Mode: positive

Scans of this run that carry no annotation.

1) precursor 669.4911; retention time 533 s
669.4907,1.00  667.9897,0.02  667.7632,0.03  667.5172,0.03  667.4559,0.04  667.1914,0.03
667.1204,0.02  666.9474,0.05  666.7886,0.04  666.7108,0.04  666.6057,0.02  666.4659,0.05
661.1248,0.02  648.5724,0.02  633.4370,0.02  625.4342,0.02  612.7181,0.02  433.2887,0.02
409.3053,0.02  341.2408,0.02  281.1794,0.02  267.1812,0.03  263.1303,0.03  248.1840,0.02
243.1801,0.02  227.1377,0.02  186.1229,0.03  185.0809,0.03  133.0874,0.03  125.0940,0.02
115.0773,0.03  99.0745,0.02  87.0452,0.04  81.0352,0.02

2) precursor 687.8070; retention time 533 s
685.5255,1.00  685.4371,0.16  684.9738,0.10  684.5435,0.26  684.4857,0.22  664.1618,0.12
632.2853,0.12  630.0656,0.09  603.4271,0.12  525.3519,0.10  496.3347,0.11  466.8178,0.11
458.2131,0.08  430.2328,0.10  429.2710,0.31  409.7708,0.08  403.2315,0.16  402.2491,0.12
401.2408,0.16  396.3605,0.09  393.2289,0.10  388.0185,0.09  373.2740,0.09  358.7466,0.10
346.2377,0.10  319.1782,0.11  303.2346,0.11  253.1913,0.10  233.1750,0.20  227.2025,0.12
187.1424,0.10  157.0887,0.09  117.0900,0.19  112.1253,0.10  107.0836,0.09  97.0678,0.10

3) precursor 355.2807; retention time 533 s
355.2838,1.00  353.3521,0.16  353.3144,0.05  353.2042,0.11  341.2849,0.08  338.3901,0.05
310.3255,0.06  248.1644,0.09  155.1057,0.06  123.0401,0.07

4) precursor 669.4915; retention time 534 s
669.4954,1.00  667.9804,0.02  667.4710,0.09  667.4232,0.04  667.2047,0.05  666.9506,0.05
666.6910,0.03  666.6056,0.02  666.5053,0.06  666.4615,0.06  597.5565,0.02  525.3400,0.03
439.2978,0.03  437.3249,0.02  416.2701,0.03  412.2583,0.02  406.3323,0.02  402.0358,0.02
375.2440,0.02  351.2482,0.03  335.2361,0.03  311.1975,0.02  289.2038,0.02  287.1902,0.02
284.2109,0.02  253.8437,0.03  251.1405,0.02  233.1797,0.03  227.1380,0.02  159.1422,0.05
158.1184,0.02  124.0808,0.02  117.0898,0.03  97.0991,0.02  87.0462,0.03  81.0319,0.03

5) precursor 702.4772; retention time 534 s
702.4769,1.00  700.8225,0.07  700.5433,0.17  700.4722,0.13  699.9654,0.13  699.8367,0.07
699.7886,0.06  699.6723,0.07  699.5096,0.29  699.4257,0.08  698.9882,0.15  698.7868,0.08
669.5040,0.07  600.7997,0.08  488.3862,0.07  467.3658,0.06  465.3372,0.07  366.2483,0.09
329.1966,0.09  302.2096,0.09  292.3124,0.08  265.2158,0.08  262.1423,0.07  253.1915,0.07
230.1452,0.08  218.1286,0.08  206.1390,0.08  186.1222,0.14  179.1048,0.07  173.0712,0.07
157.1307,0.08  128.0562,0.07  117.0919,0.12  97.0632,0.06

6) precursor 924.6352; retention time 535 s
924.6398,1.00  923.0690,0.08  923.0198,0.21  922.9315,0.10  922.7115,0.21  922.6708,0.19
922.1542,0.07  922.0115,0.37  921.6780,0.13  921.5443,0.07  920.6440,0.09  911.0032,0.08
845.5668,0.07  840.5854,0.11  839.0487,0.09  762.0037,0.11  688.4484,0.08  681.1115,0.12
667.2661,0.11  639.4675,0.08  583.2459,0.08  566.8901,0.08  533.3644,0.08  458.3303,0.07
457.1620,0.07  401.2257,0.09  347.7857,0.08  304.2629,0.10  291.2205,0.10  251.1804,0.07
250.9235,0.08  227.1188,0.07  225.0135,0.08  197.2154,0.10  117.0924,0.11  99.0806,0.07

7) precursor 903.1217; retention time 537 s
903.1248,1.00  901.6086,0.29  901.3323,0.08  900.6387,0.18  900.2794,0.09  900.1629,0.08
899.6160,0.09  899.1366,0.10  898.6903,0.09  898.6394,0.07  884.0840,0.07  874.1216,0.08
847.9256,0.10  775.4492,0.07  737.5319,0.17  621.4390,0.19  619.4041,0.07  611.3314,0.07
574.7097,0.07  502.0708,0.11  441.3211,0.09  425.0247,0.07  337.3021,0.08  327.2457,0.11
313.7304,0.09  284.2408,0.09  255.1932,0.13  233.1735,0.25  226.1654,0.08  215.1447,0.07
175.1336,0.15  173.1399,0.08  117.0870,0.08  115.0747,0.07  99.0807,0.13  87.0414,0.08

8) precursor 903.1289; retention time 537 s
903.1171,1.00  901.6125,0.21  900.6490,0.16  899.6726,0.10  899.0909,0.06  898.6365,0.05
892.2333,0.05  852.2478,0.05  846.5603,0.06  842.4877,0.06  819.5349,0.05  803.2001,0.05
784.2831,0.05  778.0236,0.07  736.9918,0.07  702.4785,0.08  614.9368,0.05  598.9270,0.06
545.3726,0.07  503.2986,0.06  473.2581,0.05  447.2911,0.07  380.7682,0.05  376.2469,0.05
358.1895,0.05  291.7188,0.06  267.1818,0.06  255.1591,0.08  237.1047,0.06  233.1937,0.05
184.0713,0.05  166.1282,0.05  137.1080,0.09  117.0907,0.12  101.0999,0.07  99.0880,0.05

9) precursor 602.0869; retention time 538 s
599.9070,0.08  599.4742,0.18  599.3957,0.06  573.8876,0.07  560.0601,0.06  447.2761,0.07
443.2788,0.06  413.3755,0.08  412.3669,0.21  411.3640,1.00  393.3233,0.07  379.7407,0.10
371.2382,0.14  346.2170,0.07  345.2026,0.06  320.1762,0.07  318.1648,0.11  317.1711,0.29
310.3361,0.07  285.2242,0.08  279.2829,0.06  273.1855,0.14  259.1688,0.07  244.1649,0.07
238.1463,0.08  215.1463,0.08  187.1642,0.06  177.1609,0.07  176.1328,0.09  175.1371,0.08
163.0891,0.08  117.0936,0.08  108.0865,0.12  99.0786,0.11  95.0884,0.06  93.0667,0.06

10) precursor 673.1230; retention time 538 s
673.1158,1.00  671.5040,0.32  671.4333,0.20  670.9062,0.22  670.5029,0.20  670.4583,0.18
669.9992,0.20  669.6703,0.16  669.5231,0.57  669.4831,0.53  634.7494,0.16  631.1966,0.16
624.4362,0.20  507.3335,0.17  497.3156,0.25  459.7962,0.23  439.2665,0.18  438.2860,0.17
400.2579,0.16  362.2862,0.17  337.2351,0.18  314.2061,0.17  293.2027,0.17  289.1801,0.16
285.1628,0.16  277.0269,0.20  253.8490,0.16  243.1677,0.21  233.1742,0.20  229.8290,0.24
208.1407,0.17  175.1318,0.46  137.1083,0.49  117.0928,0.81  109.1121,0.27  90.9705,0.19

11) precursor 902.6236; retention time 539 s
902.6257,1.00  900.6559,0.20  900.5682,0.04  900.2805,0.04  899.6021,0.07  898.6232,0.10
851.9254,0.04  847.2509,0.03  814.7518,0.03  731.5851,0.05  723.4933,0.04  718.5023,0.03
624.4252,0.04  603.8867,0.03  493.3244,0.03  490.3204,0.04  447.3034,0.04  393.2355,0.03
390.2638,0.04  370.3394,0.05  360.2571,0.04  347.9030,0.04  329.2099,0.03  313.1592,0.04
291.2152,0.06  280.1970,0.03  273.6967,0.04  253.1825,0.05  226.1800,0.03  213.0943,0.04
198.1341,0.04  173.1128,0.04  166.1287,0.04  159.1554,0.04  117.0892,0.04  81.0310,0.04

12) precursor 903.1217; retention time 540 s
903.1249,1.00  901.5936,0.08  901.1246,0.07  900.6487,0.08  899.6324,0.06  899.4063,0.03
899.1475,0.03  897.3461,0.04  879.4539,0.03  851.9247,0.04  848.2507,0.04  813.7281,0.03
799.5490,0.03  773.9581,0.04  693.5141,0.03  658.4529,0.03  648.6234,0.03  528.9410,0.03
505.3345,0.04  435.0145,0.03  405.9258,0.03  402.3305,0.03  385.2707,0.04  379.1725,0.04
347.2580,0.03  284.8796,0.04  282.2692,0.04  277.1735,0.05  255.1801,0.03  233.1775,0.05
200.1195,0.03  175.1282,0.04  143.1232,0.05  117.0909,0.06  111.0665,0.04  101.0974,0.04

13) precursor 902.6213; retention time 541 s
902.6229,1.00  900.6327,0.07  900.1125,0.05  899.9270,0.03  899.6588,0.05  899.1230,0.03
895.3196,0.03  855.3265,0.03  790.5184,0.03  790.2401,0.03  737.4978,0.05  701.5296,0.03
628.2775,0.02  612.9961,0.03  602.5190,0.02  587.4404,0.04  555.4179,0.03  524.3633,0.03
498.9102,0.02  481.4064,0.02  479.3439,0.04  477.3633,0.02  461.2786,0.03  426.2915,0.03
395.2641,0.03  325.0901,0.02  274.1867,0.03  256.1729,0.02  213.1447,0.03  184.0777,0.03
152.0461,0.03  137.1320,0.02  137.1071,0.02  133.0898,0.03  117.0894,0.04  87.0413,0.03

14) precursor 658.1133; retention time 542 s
658.1101,1.00  656.5688,0.11  656.4945,0.15  656.3216,0.10  656.2056,0.21  656.1415,0.10
655.9467,0.26  655.7313,0.13  655.6902,0.33  655.4496,0.27  655.4157,0.40  654.5180,0.21
654.4761,0.13  654.3777,0.12  561.3679,0.12  438.7735,0.13  403.2502,0.32  401.2365,0.20
360.2567,0.10  323.1956,0.11  291.2278,0.14  286.8638,0.11  273.1804,0.13  264.1815,0.10
247.8282,0.12  235.1647,0.13  233.8246,0.11  233.1709,0.26  190.8938,0.11  186.1210,0.12
183.1306,0.10  166.1301,0.15  157.1124,0.09  117.0933,0.19  111.0411,0.09  108.0885,0.27

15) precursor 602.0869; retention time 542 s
600.4950,0.11  599.7306,0.16  599.4811,0.12  599.4307,0.16  563.3762,0.09  487.8273,0.07
438.7795,0.17  413.3621,0.14  412.3652,0.52  411.3581,1.00  411.3047,0.08  409.2757,0.13
384.1932,0.10  380.2511,0.16  342.2183,0.08  322.1833,0.07  320.1865,0.07  319.1875,0.25
318.1778,0.12  317.1704,0.41  302.2073,0.07  287.1989,0.07  283.2779,0.08  257.1110,0.09
248.1664,0.14  247.8290,0.08  244.1613,0.08  234.2043,0.07  233.1748,0.08  219.0668,0.08
197.1146,0.10  191.9044,0.08  177.1179,0.15  176.1416,0.07  157.1190,0.09  117.0925,0.13

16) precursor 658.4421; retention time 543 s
658.4435,1.00  656.9257,0.16  656.7868,0.11  656.7360,0.07  656.4902,0.08  655.9437,0.18
655.7126,0.09  655.5028,0.13  655.4462,0.27  655.4082,0.08  652.9772,0.10  623.4444,0.08
621.4146,0.09  487.3102,0.07  452.7517,0.08  430.3053,0.08  403.2430,0.26  402.2375,0.11
401.2255,0.16  400.2523,0.08  388.2662,0.07  333.9070,0.09  293.8686,0.07  272.2010,0.08
235.1383,0.07  233.1709,0.11  223.8145,0.08  215.1496,0.22  204.1591,0.08  195.1485,0.11
175.1360,0.14  166.1292,0.07  157.1378,0.08  119.0819,0.08  117.0973,0.08  87.0638,0.07

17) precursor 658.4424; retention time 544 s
658.4429,1.00  656.5231,0.12  656.4210,0.06  655.9403,0.07  655.6927,0.07  655.5076,0.18
655.4498,0.16  629.4222,0.05  625.7631,0.05  613.0101,0.06  580.3643,0.05  517.3405,0.05
499.9935,0.08  488.8211,0.06  433.2722,0.05  431.2788,0.08  409.7702,0.06  404.2460,0.09
403.2350,0.09  401.2231,0.06  366.2259,0.06  321.1749,0.06  316.2125,0.05  312.2089,0.07
308.8255,0.05  308.1852,0.05  281.1258,0.05  265.1161,0.06  259.1732,0.05  252.1665,0.05
195.8086,0.08  190.9022,0.05  181.0901,0.07  133.1035,0.08  117.0903,0.05  87.0419,0.05

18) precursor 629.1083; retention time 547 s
627.4934,0.64  627.4470,0.28  627.0615,0.29  626.5255,0.32  625.4792,0.44  487.3228,0.39
480.3205,0.30  473.3199,0.36  393.9887,0.34  389.2410,0.28  352.9605,0.33  351.7259,0.37
332.8967,0.29  327.2317,0.31  321.2527,0.33  319.1891,0.54  314.3168,0.28  293.2034,0.60
273.1834,0.58  267.1800,0.30  233.1706,0.40  215.1427,0.38  190.9025,0.90  186.1174,0.48
175.1325,0.91  166.1297,0.56  157.1180,0.61  154.1077,0.34  137.1070,1.00  133.0862,0.51
117.0904,0.66  108.0861,0.75  87.0437,0.36

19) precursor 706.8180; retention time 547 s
704.9716,0.31  704.5514,0.22  704.4747,0.41  703.7336,0.24  703.5076,1.00  675.4395,0.26
592.9104,0.21  546.3806,0.23  541.1420,0.21  496.3338,0.21  492.3382,0.23  487.3724,0.26
481.9692,0.26  479.9701,0.22  447.3024,0.29  429.2459,0.26  419.2376,0.21  418.2853,0.21
395.2889,0.22  368.3238,0.33  333.9112,0.22  253.1926,0.21  233.8126,0.24  229.8229,0.22
219.1358,0.21  210.1186,0.23  177.1024,0.22  175.1368,0.36  173.1392,0.30  149.1289,0.22
131.0875,0.22  115.0810,0.25

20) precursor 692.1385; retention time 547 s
692.1362,1.00  690.6168,0.17  690.5409,0.15  690.4657,0.19  690.0855,0.14  689.4956,0.42
689.4576,0.30  688.8710,0.11  688.5425,0.13  688.4521,0.22  649.9199,0.10  647.5211,0.12
606.3925,0.16  540.8586,0.13  520.3505,0.11  496.8297,0.17  489.8755,0.12  464.1315,0.12
448.2868,0.11  367.2288,0.13  347.0813,0.12  323.1947,0.10  317.8929,0.15  310.3120,0.18
284.9715,0.13  233.1792,0.12  228.8207,0.18  200.0850,0.12  190.9106,0.12  188.1471,0.10
184.0756,0.11  175.1416,0.14  115.0788,0.10  99.0821,0.17  97.0607,0.13  95.0457,0.11

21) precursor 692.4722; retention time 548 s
692.4661,1.00  690.9581,0.17  690.7875,0.11  690.5489,0.11  690.4670,0.27  689.9687,0.15
689.5015,0.26  686.9767,0.11  665.4433,0.12  651.3712,0.13  633.4153,0.10  621.4174,0.11
518.3261,0.11  512.3221,0.10  505.3332,0.13  383.2972,0.10  377.2253,0.09  307.9561,0.11
279.1131,0.12  273.2016,0.11  271.1561,0.10  253.1968,0.10  233.1768,0.14  221.0888,0.11
216.0581,0.13  196.1268,0.13  191.9012,0.12  190.9050,0.12  177.1244,0.17  166.1255,0.11
160.1118,0.11  137.1064,0.11  127.1152,0.10  119.9588,0.09  117.0875,0.13  108.0860,0.24

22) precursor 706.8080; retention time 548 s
706.8104,1.00  705.2281,0.14  705.1454,0.12  704.5564,0.14  704.4910,0.27  704.1900,0.16
703.7258,0.34  703.6559,0.15  703.5349,0.27  703.5119,0.21  703.4707,0.23  678.4473,0.16
666.9462,0.14  571.9071,0.13  526.3342,0.13  508.3123,0.14  468.3109,0.14  465.8091,0.14
446.2749,0.13  439.2747,0.14  398.2977,0.13  378.7875,0.13  368.2119,0.17  352.2098,0.14
343.8388,0.23  261.0969,0.16  255.1585,0.14  233.1721,0.12  224.1906,0.13  213.7894,0.18
203.0534,0.18  197.1140,0.16  175.1335,0.20  163.1475,0.15  117.0920,0.18  99.0764,0.13

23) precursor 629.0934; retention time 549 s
629.0915,1.00  627.5041,0.08  627.3248,0.09  625.5882,0.13  625.4734,0.08  621.4873,0.07
621.4314,0.07  607.6010,0.10  607.5554,0.08  447.2875,0.09  331.2317,0.10  331.2039,0.09
311.8750,0.09  311.1846,0.08  302.2116,0.10  287.1810,0.08  266.1731,0.09  253.8450,0.09
243.1535,0.08  215.1753,0.08  215.1505,0.08  195.8032,0.16  191.9061,0.22  190.9016,0.24
186.1308,0.15  175.1326,0.08  166.1267,0.08  157.1228,0.17  143.0872,0.10  117.0940,0.16
115.0788,0.11  108.0864,0.19  99.0796,0.08  95.0383,0.12

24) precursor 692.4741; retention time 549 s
692.4658,1.00  690.9669,0.09  690.4785,0.17  689.4712,0.13  676.6745,0.06  563.4241,0.06
491.3173,0.06  425.4128,0.06  366.2473,0.10  358.8412,0.07  331.2742,0.06  305.8611,0.06
299.1472,0.06  298.8800,0.07  282.2814,0.09  280.2601,0.07  253.1756,0.06  227.0547,0.06
225.0239,0.08  215.1483,0.09  206.1429,0.06  204.1553,0.07  196.1495,0.06  195.8043,0.09
195.1472,0.06  190.9011,0.12  181.0948,0.06  176.1354,0.07  166.1275,0.09  159.1387,0.11
141.1585,0.06  83.0848,0.07

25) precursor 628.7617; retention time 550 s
628.7615,1.00  626.9312,0.06  626.5756,0.06  626.3948,0.10  625.9347,0.10  625.5626,0.06
625.5058,0.19  625.4374,0.12  625.2940,0.06  624.9326,0.06  621.4228,0.08  528.3746,0.06
519.1301,0.07  396.7180,0.06  371.2263,0.11  333.2365,0.05  329.1061,0.06  308.2975,0.07
291.2207,0.08  273.1985,0.11  234.1849,0.06  195.8006,0.12  192.0708,0.07  190.9020,0.16
186.1265,0.05  135.1123,0.07  115.0757,0.06  108.0826,0.09

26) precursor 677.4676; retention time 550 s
677.4621,1.00  675.4953,0.37  675.4410,0.21  675.1790,0.15  674.5679,0.24  674.4463,0.16
673.9882,0.22  637.4240,0.16  580.4005,0.14  545.3589,0.17  447.3069,0.14  442.3047,0.20
415.2370,0.18  327.9212,0.32  301.2014,0.24  295.1815,0.14  284.9959,0.14  235.8295,0.14
233.1814,0.22  230.1485,0.16  214.1543,0.17  206.8834,0.15  205.1602,0.15  190.9062,0.15
156.1023,0.14  133.0934,0.18  130.0999,0.16  117.0912,0.23  109.1105,0.16  108.0882,0.41
89.0589,0.18  87.0453,0.15  81.0331,0.17

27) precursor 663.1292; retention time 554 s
661.4708,1.00  661.4303,0.39  661.1430,0.44  660.4794,0.64  659.5481,0.46  659.4792,0.45
659.4360,0.58  658.2834,0.40  644.3843,0.34  634.9498,0.42  610.0554,0.41  572.8641,0.33
563.3780,0.32  548.3508,0.32  496.8275,0.32  447.2819,0.55  420.2793,0.46  403.2476,0.35
345.7478,0.36  345.2351,0.35  313.2196,0.33  310.3209,0.49  267.1198,0.35  263.1562,0.36
244.1670,0.58  195.8059,0.36  186.1213,0.34  166.1273,0.95  149.1059,0.32  147.0988,0.42
137.1040,0.44  115.0747,0.34  97.0975,0.31

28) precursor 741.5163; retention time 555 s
740.0028,0.57  739.6259,0.77  739.5363,1.00  739.2385,0.33  739.0558,0.43  738.6608,0.36
738.5886,0.52  737.7301,0.34  737.6462,0.47  737.4978,0.34  733.4817,0.45  726.9955,0.33
714.7132,0.34  700.4639,0.40  673.4924,0.32  513.3342,0.33  505.3567,0.35  485.2892,0.86
458.8087,0.37  447.9693,0.33  404.7786,0.34  402.2948,0.31  366.2586,0.36  352.3088,0.31
319.2256,0.40  315.0577,0.31  314.2171,0.33  313.2122,0.43  283.2741,0.33  249.1916,0.42
244.1671,0.35  174.1171,0.34  159.1177,0.34  137.0954,0.33  89.0598,0.31

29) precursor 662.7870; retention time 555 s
662.7876,1.00  661.1206,0.13  659.5073,0.14  659.4312,0.10  651.4521,0.12  645.1986,0.12
607.4013,0.10  576.3857,0.10  519.8256,0.13  451.2570,0.12  433.2859,0.15  403.2549,0.12
389.2346,0.10  370.8370,0.14  368.3335,0.11  329.1931,0.10  322.2098,0.12  315.1991,0.14
301.8681,0.11  301.2108,0.11  299.1496,0.11  285.8730,0.18  273.1790,0.10  270.1659,0.14
254.1783,0.12  248.1895,0.12  227.1158,0.09  224.1677,0.11  215.1474,0.12  214.1371,0.20
175.1307,0.12  137.1145,0.13  117.0909,0.18  108.0856,0.20  79.0669,0.12  77.0609,0.10

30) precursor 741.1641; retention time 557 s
741.1710,1.00  739.5301,0.29  738.8637,0.16  738.6365,0.15  738.5485,0.22  738.4506,0.12
737.6332,0.17  737.5655,0.14  737.4993,0.14  726.7266,0.15  719.6375,0.15  703.2072,0.16
700.4709,0.14  679.4555,0.22  663.1328,0.12  499.4097,0.20  498.4132,0.16  485.3377,0.18
470.3662,0.19  438.2550,0.15  417.2714,0.17  401.2414,0.19  305.1563,0.14  293.2020,0.14
283.1734,0.15  269.1812,0.18  262.2514,0.13  234.1862,0.14  215.1506,0.15  195.1530,0.20
186.1178,0.13  157.1226,0.32  130.0985,0.13  118.0881,0.13  103.0671,0.12  99.0801,0.22

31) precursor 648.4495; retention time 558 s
648.4406,1.00  646.4634,0.10  645.5588,0.17  645.4744,0.30  644.9310,0.12  631.4191,0.09
545.6996,0.08  532.9357,0.08  505.3307,0.08  503.3266,0.08  496.3615,0.08  456.3523,0.08
447.3397,0.09  410.3749,0.07  293.7059,0.10  291.2176,0.11  283.1536,0.08  264.2009,0.12
234.8327,0.08  234.1472,0.09  229.1064,0.13  215.1534,0.09  211.0944,0.10  204.1487,0.11
166.1281,0.20  151.0919,0.08  137.1024,0.19  133.0838,0.09  118.0930,0.08  108.0868,0.23

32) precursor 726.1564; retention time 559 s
726.1561,1.00  724.5029,0.42  723.5025,0.38  723.1757,0.17  681.1885,0.12  679.4605,0.17
664.4777,0.20  603.5487,0.12  563.3781,0.22  487.3970,0.22  480.8734,0.13  475.3072,0.14
460.3024,0.13  427.2777,0.16  409.2661,0.17  381.2503,0.13  323.1091,0.14  292.1965,0.16
289.1497,0.21  248.1649,0.13  224.1682,0.18  155.1128,0.18  133.0861,0.23  118.0929,0.28
108.0883,0.17  99.0816,0.20

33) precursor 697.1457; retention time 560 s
697.1408,1.00  695.5710,0.51  694.4554,0.23  693.7169,0.21  693.3871,0.26  683.1364,0.35
622.4312,0.24  620.4124,0.24  585.4293,0.25  529.4277,0.25  491.3292,0.32  482.3142,0.21
470.3065,0.23  427.2657,0.32  417.2818,0.29  411.2507,0.28  373.9764,0.23  373.2383,0.34
351.2483,0.26  295.1468,0.24  291.2205,0.25  249.0685,0.23  244.1694,0.21  211.0970,0.26
195.8050,0.26  190.9035,0.43  175.1332,0.33  166.1267,0.42  161.1281,0.26  152.1367,0.23
117.0916,0.71  115.0759,0.61  81.0323,0.22

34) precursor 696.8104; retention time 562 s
696.8063,1.00  694.9999,0.15  694.5038,0.25  693.7250,0.18  693.5470,0.28  693.4601,0.18
676.6650,0.17  634.0316,0.15  633.4513,0.20  608.8515,0.15  607.4053,0.14  594.7279,0.17
563.3992,0.15  505.2801,0.15  479.9874,0.18  472.8199,0.15  447.2769,0.16  430.3989,0.18
417.2856,0.22  405.2452,0.18  401.9249,0.18  335.2192,0.16  306.2120,0.16  302.2259,0.17
273.1855,0.15  271.1704,0.23  255.2236,0.16  239.1884,0.16  235.1654,0.17  190.9031,0.76
175.1312,0.49  166.1275,0.47  157.0969,0.22  154.0615,0.24  147.1187,0.17

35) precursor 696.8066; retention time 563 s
696.8145,1.00  694.8273,0.43  694.4247,0.30  693.5502,0.33  693.4715,0.55  693.2469,0.47
673.6966,0.32  606.4200,0.28  597.8730,0.29  563.3582,0.27  515.8639,0.29  508.8734,0.29
472.3077,0.32  451.2692,0.27  447.2805,0.28  444.9895,0.28  439.3278,0.32  409.7633,0.35
387.2120,0.28  376.3897,0.31  364.2541,0.34  358.8388,0.28  358.8044,0.29  351.9326,0.26
332.2067,0.32  323.8956,0.28  283.2752,0.52  215.1447,0.56  196.8648,0.26  185.1146,0.32
175.1352,0.33  163.1484,0.32  137.1067,0.41

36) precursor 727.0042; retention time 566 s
726.9990,1.00  725.0237,0.11  724.7427,0.12  724.6368,0.09  724.5227,0.25  723.8387,0.13
723.5720,0.10  723.3045,0.10  720.2030,0.08  673.1124,0.08  670.7084,0.09  667.7702,0.08
597.8801,0.08  547.8807,0.11  469.2995,0.21  443.2860,0.08  439.7726,0.10  431.7756,0.08
380.2466,0.12  366.2259,0.08  360.2248,0.09  291.2206,0.15  283.2675,0.11  267.1811,0.09
244.1736,0.09  195.8072,0.08  115.0852,0.10  108.0886,0.09  101.0560,0.08  99.1152,0.10
87.0490,0.09

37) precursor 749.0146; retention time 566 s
749.0112,1.00  747.0491,0.19  746.8431,0.26  746.5629,0.43  746.4991,0.32  746.1818,0.62
746.0223,0.17  745.8436,0.90  745.5052,0.65  725.4867,0.11  706.6108,0.12  698.1139,0.15
679.4417,0.15  585.4537,0.11  584.4505,0.16  554.3702,0.11  544.3775,0.13  496.3145,0.11
489.3178,0.12  416.2122,0.11  414.7740,0.11  414.4412,0.11  398.7807,0.11  297.8654,0.12
291.8556,0.14  283.2643,0.29  267.1752,0.13  244.1667,0.11  218.1115,0.12  217.8632,0.13
195.1523,0.12  125.1012,0.18  86.1071,0.13

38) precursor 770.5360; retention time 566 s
768.6151,0.39  768.5468,0.54  768.0287,1.00  767.7734,0.67  767.6097,0.38  767.5365,0.88
752.5958,0.38  711.4861,0.31  640.2057,0.31  640.0854,0.31  590.5658,0.39  542.3278,0.36
512.3345,0.31  496.3400,0.35  490.8234,0.48  487.3260,0.39  381.3045,0.35  338.9015,0.48
291.8603,0.33  285.2768,0.42  284.8191,0.31  284.2680,0.42  264.1913,0.31  262.2530,0.48
254.1696,0.33  201.1292,0.37  197.0853,0.30  102.0625,0.30  80.9461,0.35

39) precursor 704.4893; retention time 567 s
704.4860,1.00  702.5070,0.18  702.2514,0.10  702.1503,0.09  701.5229,0.15  700.5228,0.08
682.4727,0.08  648.1017,0.09  560.0282,0.08  540.3505,0.12  522.8803,0.09  521.3314,0.09
505.3431,0.10  489.3685,0.09  434.1400,0.08  424.2669,0.09  405.2507,0.13  388.7468,0.07
360.7501,0.07  353.2418,0.08  353.2031,0.09  341.3489,0.07  333.2001,0.07  324.9054,0.08
309.2787,0.07  309.1646,0.08  298.2336,0.09  283.2596,0.20  278.1793,0.10  252.1607,0.07
206.8861,0.08  203.0499,0.11  190.9600,0.07  117.0922,0.22  100.0838,0.07  99.0816,0.16

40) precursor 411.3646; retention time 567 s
411.3608,1.00  409.3528,0.07  409.2679,0.09  409.1577,0.06  354.2373,0.04  353.3176,0.05
353.1535,0.06  351.1371,0.06  342.9544,0.06  339.1743,0.06  291.1616,0.05  275.2764,0.12
263.0419,0.06  251.0953,0.08  245.1204,0.08  242.1262,0.06  229.1602,0.08  216.0874,0.06
203.1815,0.08  195.0997,0.08  193.1890,0.06  186.1397,0.05  173.0983,0.04  169.0492,0.08
163.1102,0.06  161.1314,0.05  142.1317,0.05  125.1262,0.05  113.1257,0.10  107.0880,0.06
97.0974,0.08  83.0894,0.06
